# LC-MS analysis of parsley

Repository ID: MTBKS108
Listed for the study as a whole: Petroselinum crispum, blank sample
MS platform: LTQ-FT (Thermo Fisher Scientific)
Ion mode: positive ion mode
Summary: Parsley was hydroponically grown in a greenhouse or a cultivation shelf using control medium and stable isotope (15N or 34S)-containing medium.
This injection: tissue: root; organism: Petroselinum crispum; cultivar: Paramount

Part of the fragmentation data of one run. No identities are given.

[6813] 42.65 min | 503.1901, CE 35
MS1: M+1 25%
161.1133 10
162.1711 6
175.1000 10
218.0297 6
291.1238 5
292.2378 7
311.2023 19
312.2297 44
323.1827 58
324.2919 100
341.2773 13
342.2722 32
371.2981 10
474.3073 7
485.2326 6
486.1839 30
487.2966 4
495.0352 4

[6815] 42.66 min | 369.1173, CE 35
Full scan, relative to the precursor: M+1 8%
137.0527 4
140.9276 6
159.0706 2
169.0780 5
177.0471 2
187.0079 5
193.0294 100
197.0529 6
215.0457 22
233.0703 4
235.0532 41
277.0484 13
305.1666 4
315.2014 3
323.1892 4
327.3213 1
333.0495 26
351.1578 21

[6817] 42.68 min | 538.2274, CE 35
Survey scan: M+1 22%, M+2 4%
161.0936 1
175.0080 1
187.1289 1
193.1013 2
279.2126 2
311.1402 27
323.1745 20
329.1889 4
341.0555 36
358.3842 3
359.0307 17
473.1467 1
502.9420 100
521.3255 1

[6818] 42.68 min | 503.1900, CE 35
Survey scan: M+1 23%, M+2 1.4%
147.1418 3
161.1426 11
174.9972 6
252.2551 3
292.1599 11
311.0699 20
312.1991 40
323.1860 48
324.2479 100
341.3474 7
342.2100 19
366.0007 3
371.2698 5
372.2717 6
431.4326 3
463.3272 3
485.3631 10
486.3759 26

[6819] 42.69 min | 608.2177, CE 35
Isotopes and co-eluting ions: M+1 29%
181.0352 23
205.0052 64
231.1269 13
247.0644 73
249.0549 6
271.0699 12
289.1009 70
359.2173 54
360.2720 20
375.1219 27
393.1107 100
410.9152 38
428.7063 74
446.2217 17
561.1689 9
589.1480 11
590.2442 29
591.4076 99

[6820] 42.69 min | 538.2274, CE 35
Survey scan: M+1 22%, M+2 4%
193.1265 2
311.1591 17
312.1697 8
323.1778 14
324.2739 7
329.1691 3
330.0714 2
340.9929 23
342.0775 12
358.1721 2
358.8953 15
359.9194 5
473.0734 2
474.0286 1
502.9667 100
504.0272 38
520.3554 2
521.3145 3

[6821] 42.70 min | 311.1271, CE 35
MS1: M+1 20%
137.0885 4
149.0246 2
161.0070 3
187.0335 15
219.0584 2
247.0842 5
251.1182 11
261.1666 1
279.1299 100
280.1530 3
281.1977 4
283.1817 4
293.2215 2
296.1245 16

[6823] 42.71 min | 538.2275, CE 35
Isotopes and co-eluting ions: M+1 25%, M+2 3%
175.1732 2
193.0793 3
311.1403 24
312.2711 13
323.1840 18
324.2526 10
329.1364 7
330.1708 2
341.0854 31
342.0877 14
358.9301 25
360.0439 6
473.0394 3
502.4423 19
503.0807 100
504.1186 65
520.2311 2
521.2164 3

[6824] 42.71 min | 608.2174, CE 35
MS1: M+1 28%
181.0749 20
205.0452 59
231.0426 9
247.1033 55
248.8659 6
271.1017 14
289.2366 52
359.2300 31
360.2504 11
375.0002 17
392.9706 100
411.2258 13
427.9911 8
428.8951 52
446.2011 11
589.4024 9
590.4075 13
591.3339 57

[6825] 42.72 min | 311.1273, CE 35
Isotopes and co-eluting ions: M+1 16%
137.0998 4
148.9950 1
161.0309 3
187.1373 15
219.0736 2
247.0778 4
251.0811 10
261.2076 1
279.1354 100
280.1774 2
281.1394 4
283.0979 3
293.3286 2
296.1879 14

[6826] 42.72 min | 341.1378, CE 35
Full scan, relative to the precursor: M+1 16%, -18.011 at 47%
121.9359 4
136.9850 89
147.0573 5
161.0251 22
162.0421 3
163.1161 3
175.0225 68
177.1252 3
179.0891 8
187.0855 4
217.1615 13
291.2270 11
303.0770 4
309.2435 8
311.2034 28
313.2264 8
323.2047 100
325.2320 5

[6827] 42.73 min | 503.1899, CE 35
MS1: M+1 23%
180.7871 20
199.0981 18
291.1569 18
311.1074 42
312.3240 33
313.2911 28
323.2141 71
324.3662 69
325.2809 100
341.9357 30
342.9900 28
373.4136 42
411.1664 21
415.2564 27
440.2473 30
486.4400 23
487.4046 68
495.9213 28

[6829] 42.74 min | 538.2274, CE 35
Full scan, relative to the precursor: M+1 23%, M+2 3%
193.1229 3
279.3046 1
311.1455 21
312.2000 6
323.1510 15
324.2701 5
329.0718 4
341.0316 29
342.1521 4
358.9229 22
360.0490 4
473.4067 1
502.3369 13
503.0413 100
504.1413 25
520.5160 1
521.2988 4
529.8040 2

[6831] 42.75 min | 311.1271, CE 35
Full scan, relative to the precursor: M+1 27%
137.0603 4
149.0334 1
161.0702 3
187.0470 14
219.0890 2
247.1584 5
251.1510 12
261.1403 1
279.1084 100
280.1070 2
281.1389 3
283.1570 4
293.1740 1
296.2604 17

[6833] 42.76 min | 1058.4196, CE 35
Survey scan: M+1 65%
306.2350 12
611.6659 100
660.1915 35
712.7042 17
810.2167 33
851.0902 39
868.3312 25
871.7139 22
926.6287 25
995.6978 65
997.1111 27
1039.9950 25
1040.8301 19
1042.5852 35

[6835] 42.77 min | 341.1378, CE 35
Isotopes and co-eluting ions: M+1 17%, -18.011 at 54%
122.0793 1
136.9560 61
147.0748 4
161.0321 16
175.0789 41
176.9734 1
179.0773 5
185.1409 2
187.1398 2
199.1201 2
205.1269 3
217.0711 8
291.1320 6
309.2886 4
311.1210 31
313.2899 4
323.1240 100
324.8222 1

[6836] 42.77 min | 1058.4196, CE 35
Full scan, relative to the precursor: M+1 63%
407.3789 50
528.3452 24
556.8569 27
645.6558 32
675.3718 39
676.8851 35
739.7242 25
779.5035 50
877.2073 61
887.1671 23
918.4390 25
969.5149 54
995.1614 94
1029.5110 49
1031.3987 34
1039.7620 74
1040.7092 100
1043.9395 52

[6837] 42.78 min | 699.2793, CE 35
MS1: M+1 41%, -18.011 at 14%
611.4619 2
651.3712 4
663.4257 3
669.3965 8
681.3923 100

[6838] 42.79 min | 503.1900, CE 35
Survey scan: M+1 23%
161.0193 9
161.9837 5
175.1210 7
179.0060 4
291.2264 5
292.1313 7
293.1945 7
311.1895 20
312.1207 25
313.2512 38
323.1361 49
324.1815 66
325.2471 100
341.2400 15
342.1776 21
343.2756 20
486.5215 16
487.3377 15

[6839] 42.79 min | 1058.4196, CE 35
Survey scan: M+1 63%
515.4557 23
590.3135 37
681.7201 19
720.6379 23
782.9836 19
848.3944 36
882.1958 41
897.8077 53
926.6949 29
941.3374 34
970.5955 51
980.6525 100
996.7422 83
1036.7957 82
1040.5299 23
1041.6442 37
1042.3357 64
1043.7012 46

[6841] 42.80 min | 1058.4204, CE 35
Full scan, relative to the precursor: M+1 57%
373.1558 19
460.3956 17
475.1673 24
597.4010 34
685.6238 14
697.2035 13
723.6541 47
746.5767 30
763.4417 14
888.5349 21
952.8761 14
995.7667 19
999.1932 20
1021.0883 13
1039.5785 100
1040.5114 22
1043.6548 13
1045.8423 45

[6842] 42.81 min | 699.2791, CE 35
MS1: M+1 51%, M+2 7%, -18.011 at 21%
533.4681 2
639.2127 1
651.5716 2
655.0638 1
669.4767 6
681.3940 100

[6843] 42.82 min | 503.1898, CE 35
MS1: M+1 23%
161.0712 15
161.9780 7
175.1397 9
187.2072 4
188.1026 5
292.1315 9
293.1139 9
311.1387 22
312.1794 25
313.1921 39
323.2073 60
324.1512 92
325.2856 100
341.2419 14
342.2247 14
343.1650 19
486.0263 10
487.2325 21

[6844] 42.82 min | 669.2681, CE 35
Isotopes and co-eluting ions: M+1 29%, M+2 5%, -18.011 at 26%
349.2984 6
351.2963 2
353.0914 2
367.2949 4
379.1462 4
397.2883 8
483.2972 3
497.3259 4
513.4058 3
515.4040 6
527.4323 3
531.2367 2
533.2747 24
545.4180 4
621.3149 7
633.3713 7
639.4062 9
651.3787 100

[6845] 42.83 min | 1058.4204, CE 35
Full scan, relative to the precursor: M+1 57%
323.2759 17
341.1307 22
403.3087 18
651.4246 81
669.1158 23
670.3807 18
681.6002 22
743.5988 20
758.5803 18
859.9524 16
892.3317 100
918.3054 15
927.5310 67
1019.7729 49
1022.3168 53
1023.3562 19
1041.4648 23
1047.3866 25

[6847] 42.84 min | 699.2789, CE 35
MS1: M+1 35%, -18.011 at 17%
527.4227 1
533.3792 3
563.4646 1
651.4646 2
663.2703 2
669.4405 6
681.4450 100

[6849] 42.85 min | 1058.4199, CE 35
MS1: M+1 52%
358.1346 43
501.2052 44
503.2569 100
524.4626 71
651.4764 33
739.3911 35
752.1302 37
785.1492 56
843.6899 49
870.0483 75
896.5449 35
929.9941 37
969.6432 38
975.3044 56
1005.4030 39
1018.6287 57
1036.8285 33
1041.7031 61

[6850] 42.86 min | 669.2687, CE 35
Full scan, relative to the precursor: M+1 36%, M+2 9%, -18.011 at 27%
349.2937 3
365.1449 2
367.2775 5
379.2275 3
397.0709 8
497.1755 2
501.3901 2
509.4252 2
513.1730 2
515.3369 6
527.2404 2
533.3572 22
545.2553 3
609.4484 2
621.4225 7
633.3251 6
639.3106 7
651.3852 100

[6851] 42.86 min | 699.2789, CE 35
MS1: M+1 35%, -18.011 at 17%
439.5067 1
440.1295 1
651.5391 2
652.3235 2
664.3947 2
669.4376 5
670.3602 4
681.3937 100
682.3879 67

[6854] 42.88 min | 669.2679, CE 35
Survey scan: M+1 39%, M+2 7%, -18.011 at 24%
349.2747 3
367.2719 6
379.2119 4
396.4825 2
397.3149 7
483.3596 3
485.3534 2
497.2466 2
501.4763 2
513.1887 3
515.3427 3
531.3004 3
533.3538 29
545.3451 3
621.3641 6
633.4382 9
639.3404 8
651.4350 100

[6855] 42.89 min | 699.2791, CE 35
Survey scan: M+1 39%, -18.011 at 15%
545.3295 1
562.9816 1
638.5250 2
651.2597 3
664.2910 1
669.3517 6
670.3036 5
681.3710 100
682.4969 61

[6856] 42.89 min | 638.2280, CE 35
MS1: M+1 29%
211.0191 100
212.1668 4
223.1716 3
249.0002 4
287.1205 3
301.0551 12
319.1196 33
367.2182 2
392.8798 7
405.1052 12
422.3622 2
423.1082 17
441.0142 36
458.5154 9
459.1219 33
476.0680 7
620.6071 4
621.4313 6

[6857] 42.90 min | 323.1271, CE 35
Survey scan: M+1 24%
105.0744 1
115.1077 1
133.1127 4
136.9846 21
146.0811 2
161.0217 98
177.0755 2
185.1088 1
199.1040 36
231.1016 3
259.0925 15
263.1648 10
291.1157 100
292.1626 9
295.1966 27
305.1946 2
308.2275 11

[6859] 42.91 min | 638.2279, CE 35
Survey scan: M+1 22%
179.1462 3
211.1141 100
222.9916 3
231.0179 8
249.0581 5
301.2673 7
319.2036 43
374.8127 2
393.0956 6
405.1998 14
410.9241 3
422.4394 3
423.1540 16
441.0777 38
458.1990 7
459.1746 33
476.1283 5
619.5179 3

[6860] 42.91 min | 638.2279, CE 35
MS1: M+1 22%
211.0663 100
212.1143 3
223.1813 3
231.0849 3
249.1063 3
301.1489 9
319.2198 37
392.8990 6
405.2042 12
410.8467 3
422.4617 5
423.0977 11
441.0417 35
457.5273 2
458.2913 7
459.0352 38
476.1024 7
621.4991 6

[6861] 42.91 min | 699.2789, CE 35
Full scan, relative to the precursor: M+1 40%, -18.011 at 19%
493.4408 1
523.3333 1
534.4001 1
599.9313 2
600.9691 2
646.6109 2
651.5393 1
652.4551 1
663.5792 2
669.3922 8
670.3385 3
681.4135 100
682.4085 71
690.9278 1

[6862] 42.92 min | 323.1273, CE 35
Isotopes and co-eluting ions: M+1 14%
105.1095 2
114.9256 1
133.0935 4
137.0184 21
146.0918 2
160.9917 96
175.0863 1
187.1124 1
199.0382 35
231.1111 1
259.1192 13
263.1408 11
276.2303 2
291.1624 100
292.1955 8
295.2412 24
305.2262 3
308.2525 9

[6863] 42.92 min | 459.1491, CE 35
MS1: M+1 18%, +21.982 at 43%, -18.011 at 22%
183.0232 47
209.0665 32
211.0436 12
223.0539 57
241.1391 11
249.0722 10
255.0710 10
269.1266 13
287.2507 35
291.1353 13
301.1217 59
319.1844 67
337.0826 21
397.0906 11
405.2271 18
412.9898 10
423.1530 52
441.0762 100

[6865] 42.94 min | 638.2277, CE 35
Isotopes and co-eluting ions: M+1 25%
211.0703 100
223.1346 4
231.0756 4
249.0803 5
287.2828 3
301.1710 6
319.1772 41
393.1005 3
405.2112 13
410.8791 3
422.4194 3
423.1316 14
440.2867 2
441.0524 35
458.2189 3
458.9601 38
476.0493 6
621.3282 2

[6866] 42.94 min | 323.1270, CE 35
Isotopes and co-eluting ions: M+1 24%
105.0172 2
133.0867 2
137.0960 23
146.1231 2
160.9937 100
177.0581 1
185.0696 1
199.1425 36
231.1847 2
259.1876 13
263.2598 10
273.2096 1
276.2424 1
291.1439 100
292.1830 8
295.1706 23
305.2531 4
308.2100 12

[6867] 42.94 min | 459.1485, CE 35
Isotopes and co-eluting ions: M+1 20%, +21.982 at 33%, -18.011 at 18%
183.0660 45
209.1258 32
211.0769 13
221.0054 6
223.1799 61
241.1483 13
255.0957 8
269.1313 10
287.1273 41
291.1616 10
295.1755 7
301.2260 62
319.1280 63
337.0454 17
397.3431 7
405.2373 22
423.2245 46
441.0648 100

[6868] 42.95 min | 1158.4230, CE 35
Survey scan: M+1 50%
439.3565 47
542.7177 34
614.6245 26
741.7548 26
814.7875 100
1026.2837 83
1139.6912 36

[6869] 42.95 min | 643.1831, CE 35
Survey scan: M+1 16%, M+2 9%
395.2512 28
437.2556 21
481.2145 71
557.3510 4
581.4081 1
599.3206 100
624.4237 1

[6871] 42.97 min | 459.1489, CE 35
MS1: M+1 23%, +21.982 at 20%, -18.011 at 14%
183.1492 64
209.1843 50
223.1564 83
241.1210 16
249.1049 12
255.1136 15
269.0840 13
287.1099 52
291.1617 16
301.1294 84
319.1725 91
337.1396 19
355.1843 12
397.1803 11
405.2926 24
412.9170 12
423.2152 68
441.2182 100

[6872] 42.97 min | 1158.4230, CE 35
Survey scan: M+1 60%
653.7396 26
898.4968 46
960.4436 22
1025.5034 11
1026.8739 33
1037.8837 7
1098.6213 38
1114.2369 100
1140.5764 8

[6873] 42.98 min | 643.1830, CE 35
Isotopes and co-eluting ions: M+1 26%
395.2393 25
437.2275 21
481.2488 71
557.3773 6
599.3327 100

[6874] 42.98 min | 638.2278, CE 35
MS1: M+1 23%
210.9902 100
212.0818 68
213.1517 7
301.1662 8
302.2526 8
319.1499 28
320.1530 38
353.1923 6
406.1750 15
422.8840 8
423.9473 22
441.1450 21
442.0938 39
459.2161 24
460.0795 32
477.1831 8
621.3877 21
622.4601 10

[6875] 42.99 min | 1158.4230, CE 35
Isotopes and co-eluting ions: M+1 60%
396.2636 50
627.3489 47
631.6556 48
843.2389 100
877.7250 75
939.6151 72
954.0483 29

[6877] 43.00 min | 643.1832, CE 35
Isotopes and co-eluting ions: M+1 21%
395.1954 25
437.2943 22
481.2526 73
557.3519 5
599.3280 100
624.3095 1

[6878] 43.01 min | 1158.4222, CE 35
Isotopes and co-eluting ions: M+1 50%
602.4775 48
617.7653 16
618.6429 71
852.0261 37
866.3285 62
879.8977 14
953.7045 27
995.3667 12
999.3235 34
1026.8823 33
1032.9346 100
1059.6581 21
1081.2817 68
1139.5437 64
1141.1882 12

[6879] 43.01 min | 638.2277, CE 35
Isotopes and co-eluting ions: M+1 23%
211.0524 100
212.1195 67
301.0870 10
319.0824 25
320.1307 40
393.0205 6
405.1943 6
406.2410 15
423.1094 11
424.0299 23
441.0305 21
442.0820 47
458.4876 8
459.2482 32
460.1095 45
477.1461 11
621.3437 10
622.3449 7

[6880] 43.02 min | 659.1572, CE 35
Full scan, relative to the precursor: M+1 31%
411.1588 8
453.2061 5
497.1955 35
573.3016 4
615.2817 100

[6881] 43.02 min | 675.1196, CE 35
276.9412 14
301.1426 14
343.3926 12
360.9853 14
369.1860 16
380.1791 15
421.1447 41
427.1302 51
447.2038 49
464.3491 14
465.2095 100
494.9232 16
512.5629 11
513.1970 60
542.2459 12
630.3287 21
656.5198 81
657.3322 28

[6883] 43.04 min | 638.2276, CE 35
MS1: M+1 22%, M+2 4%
211.0338 100
212.0189 66
213.0818 12
249.1839 7
301.1586 7
319.1679 31
320.2438 29
405.1827 10
406.2669 14
424.0859 19
441.0985 16
441.9974 41
443.0400 7
458.4928 9
459.1641 14
460.0287 39
461.2196 11
621.5363 9

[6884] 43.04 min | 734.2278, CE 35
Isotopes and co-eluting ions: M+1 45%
224.1995 1
271.1640 7
284.2670 1
296.1578 8
314.2350 19
332.2079 29
379.2341 2
389.4359 1
392.2048 1
410.2507 8
418.2423 1
427.2691 1
428.3027 5
446.3063 5
464.3466 19
584.3572 4
602.2885 100
688.3307 3

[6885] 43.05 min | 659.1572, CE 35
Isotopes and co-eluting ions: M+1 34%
411.2552 5
453.1756 3
497.1883 31
572.6292 1
573.2919 4
615.2903 100

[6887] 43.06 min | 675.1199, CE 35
343.1542 14
361.1789 17
378.9469 16
421.1947 71
426.3408 18
427.2165 98
446.0906 29
447.2369 20
465.1202 100
512.2192 18
513.1935 66
525.5267 15
571.4387 20
588.2369 24
589.1301 18
613.0015 15
656.3098 51
657.3588 31

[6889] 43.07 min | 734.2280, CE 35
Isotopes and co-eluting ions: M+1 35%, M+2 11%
268.2216 2
271.1949 9
284.1208 2
296.1916 8
314.1428 20
332.2764 28
379.1917 1
392.2103 1
410.1927 9
418.4311 1
428.2410 5
446.3167 6
464.2555 18
584.4424 3
602.3057 100
688.3260 4
716.4517 1

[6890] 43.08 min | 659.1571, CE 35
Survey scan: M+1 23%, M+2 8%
411.1683 6
453.2073 3
497.2372 36
573.3170 2
615.3074 100
640.2565 1

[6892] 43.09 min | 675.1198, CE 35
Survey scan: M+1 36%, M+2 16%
277.0180 13
361.0877 12
379.2433 23
403.2050 16
421.1309 30
426.4078 16
427.2187 56
446.1547 11
447.0948 22
465.0496 100
469.3051 8
512.9929 49
588.1091 25
589.1761 7
630.3461 14
631.2170 8
656.5152 34
657.3593 35

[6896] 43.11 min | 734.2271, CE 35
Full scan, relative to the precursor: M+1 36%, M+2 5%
224.0871 1
250.1740 1
268.2852 1
271.1664 9
284.2328 3
290.2241 1
296.2068 6
314.2161 21
332.1755 30
392.2346 1
403.2215 1
410.3206 8
428.2456 5
446.3389 6
464.2426 20
584.2786 4
602.3105 100
688.2913 3

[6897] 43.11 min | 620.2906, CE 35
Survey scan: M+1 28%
279.1748 4
374.1870 18
392.2872 77
443.4633 3
487.4021 100
489.2728 4
505.3168 75
507.2087 24
515.2811 4
517.2564 5
552.9166 5
558.4008 12
574.3780 3
576.5297 75
585.3997 10
601.4556 8
602.4150 43
603.3525 80

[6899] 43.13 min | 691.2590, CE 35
246.2724 9
251.9396 8
270.2141 100
271.1079 29
288.0956 31
379.1627 9
384.2435 32
402.2660 26
403.4151 8
420.3740 58
421.3257 31
540.4754 22
541.3959 12
558.4633 54
559.4492 31
631.1399 9
647.5161 9
673.4252 26

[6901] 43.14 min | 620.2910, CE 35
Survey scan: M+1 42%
201.1328 3
279.3408 4
374.2347 16
392.3124 85
443.3266 4
487.3643 100
489.2896 5
505.3218 76
507.3109 24
553.0489 5
558.3679 14
575.3532 3
576.4401 76
584.1120 3
585.2795 7
601.2615 7
602.3458 45
603.3178 73

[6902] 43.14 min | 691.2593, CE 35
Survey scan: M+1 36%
270.2260 100
271.2841 19
288.3026 10
384.3358 7
402.2635 19
420.2692 59
421.4586 23
459.8791 13
479.3690 8
486.3490 7
529.4465 13
540.3746 31
558.3761 24
559.5295 16
647.7628 13
667.5126 6
672.3423 14
673.3387 10

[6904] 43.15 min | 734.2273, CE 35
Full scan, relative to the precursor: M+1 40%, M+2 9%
271.0738 9
284.2385 3
296.2177 7
314.2205 19
315.2804 3
332.2745 30
333.1964 3
392.2935 2
410.2333 10
428.2573 5
446.3561 5
464.2181 23
465.3088 3
584.3725 5
602.2686 100
603.3142 33
688.4879 3
717.4357 3

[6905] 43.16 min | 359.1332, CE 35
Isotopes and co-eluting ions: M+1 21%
132.0888 5
149.9885 6
150.8900 2
217.9947 7
236.0992 10
254.0962 21
255.0634 4
272.1075 25
273.2498 4
278.1833 5
296.2072 7
304.2777 4
312.9914 23
315.3235 3
322.1170 28
323.1552 7
340.1329 100
341.1551 37

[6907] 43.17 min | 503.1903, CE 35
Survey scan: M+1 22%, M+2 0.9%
161.0435 9
175.1579 7
178.9946 3
187.0963 2
199.2076 2
217.1463 3
279.1785 4
291.1863 8
295.2196 1
311.2339 44
323.1749 100
341.2635 19
484.5586 3
485.3565 7

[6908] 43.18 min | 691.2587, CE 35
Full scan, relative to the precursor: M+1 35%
270.1798 100
271.2796 35
384.3458 20
402.2208 32
420.3538 74
421.3171 42
487.3077 10
558.2933 30
559.3456 24
571.1457 8
598.7404 7
626.1915 11
631.3824 8
646.7209 11
647.3266 12
654.5058 13
672.5682 15
673.4217 54

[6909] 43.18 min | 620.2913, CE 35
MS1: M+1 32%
201.0777 5
374.2825 14
392.2465 86
487.3575 100
489.2971 6
490.2689 4
505.3676 73
507.2825 29
515.4003 3
517.3745 3
558.4459 11
574.3245 3
576.4236 94
584.3163 4
585.3138 8
601.4099 6
602.3530 56
603.4692 77

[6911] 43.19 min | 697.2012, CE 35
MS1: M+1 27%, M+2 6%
271.1641 92
313.1508 3
367.1555 3
403.2454 16
415.3838 1
433.1573 41
535.2928 2
547.2408 1
565.1748 100
632.1874 1
678.4624 2
679.4603 1

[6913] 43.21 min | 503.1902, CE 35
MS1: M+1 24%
161.0831 9
174.9775 7
179.1349 3
186.9971 3
199.1215 1
217.1584 4
279.2235 2
291.1401 9
295.1925 1
311.1623 42
323.2738 100
341.0826 19
431.4886 1
459.3010 1
467.1410 1
484.7490 6
485.4169 8
493.7824 2

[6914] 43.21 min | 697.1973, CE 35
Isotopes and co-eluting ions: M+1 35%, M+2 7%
271.0844 94
313.1169 4
367.1100 2
385.1938 2
403.1309 17
433.1313 41
535.1187 1
565.1514 100
678.1984 1
679.3304 2

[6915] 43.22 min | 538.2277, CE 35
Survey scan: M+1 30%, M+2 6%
175.1272 2
186.8750 2
191.1069 3
193.0814 3
227.1973 22
279.3115 2
311.1501 33
323.2740 27
329.2095 5
341.0052 45
358.8769 20
389.2518 3
473.1328 3
502.5060 32
503.1986 100
506.5571 2
519.4434 3
520.4235 10
